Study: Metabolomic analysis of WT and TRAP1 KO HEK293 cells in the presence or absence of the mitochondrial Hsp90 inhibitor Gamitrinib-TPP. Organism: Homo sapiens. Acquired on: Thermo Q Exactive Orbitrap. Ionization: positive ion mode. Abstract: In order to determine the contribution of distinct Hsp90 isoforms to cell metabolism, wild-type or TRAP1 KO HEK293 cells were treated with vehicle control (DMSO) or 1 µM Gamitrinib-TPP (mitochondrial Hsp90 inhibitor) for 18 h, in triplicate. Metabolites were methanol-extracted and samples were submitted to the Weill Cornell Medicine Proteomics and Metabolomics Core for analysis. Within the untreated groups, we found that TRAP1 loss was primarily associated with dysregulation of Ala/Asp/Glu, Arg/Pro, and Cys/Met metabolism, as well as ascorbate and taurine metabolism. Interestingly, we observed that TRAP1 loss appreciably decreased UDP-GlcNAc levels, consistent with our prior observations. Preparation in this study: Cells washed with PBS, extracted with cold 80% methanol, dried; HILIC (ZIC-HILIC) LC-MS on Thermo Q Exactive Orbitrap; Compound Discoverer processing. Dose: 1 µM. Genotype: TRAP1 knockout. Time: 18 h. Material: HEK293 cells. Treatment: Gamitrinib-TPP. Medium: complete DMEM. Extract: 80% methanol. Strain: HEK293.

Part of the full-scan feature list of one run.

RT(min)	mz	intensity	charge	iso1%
11.26	688.114	9.6e4	1	30
11.26	310.056	8.6e4	-	-
11.26	246.156	3.7e4	-	-
11.26	312.067	3.1e4	-	-
11.26	178.123	2.6e4	-	-
11.26	305.102	1.8e4	-	-
11.28	220.081	2.3e5	1	11
11.28	225.072	5.7e4	-	-
11.28	202.071	4.5e4	-	-
11.28	291.088	4.2e4	-	-
11.28	162.112	3.6e4	-	-
11.28	245.043	2.1e4	-	-
11.28	193.002	1.8e4	-	-
11.28	231.143	1.7e4	-	-
11.28	207.078	1.6e4	-	-
11.28	146.019	1.5e4	-	-
11.28	226.180	1.5e4	-	-
11.28	228.232	1.4e4	-	-
11.31	374.036	1.8e5	1	11
11.31	368.029	5.8e4	-	-
11.31	390.010	4.0e4	3	57
11.31	200.103	3.7e4	-	-
11.31	330.129	3.3e4	-	-
11.31	172.097	2.8e4	-	-
11.31	259.190	2.7e4	-	-
11.31	157.134	2.1e4	-	-
11.31	168.066	1.6e4	-	-
11.33	348.070	1.5e5	-	-
11.33	234.097	1.4e5	-	-
11.33	681.121	7.4e4	1	36
11.33	146.980	6.7e4	-	-
11.33	128.953	3.9e4	-	-
11.33	177.100	3.8e4	-	-
11.33	408.050	3.7e4	-	-
11.33	204.087	3.5e4	-	-
11.33	419.188	3.4e4	-	-
11.33	329.193	2.9e4	-	-
11.33	557.102	2.2e4	-	-
11.33	542.164	1.9e4	-	-
11.33	325.113	1.9e4	-	-
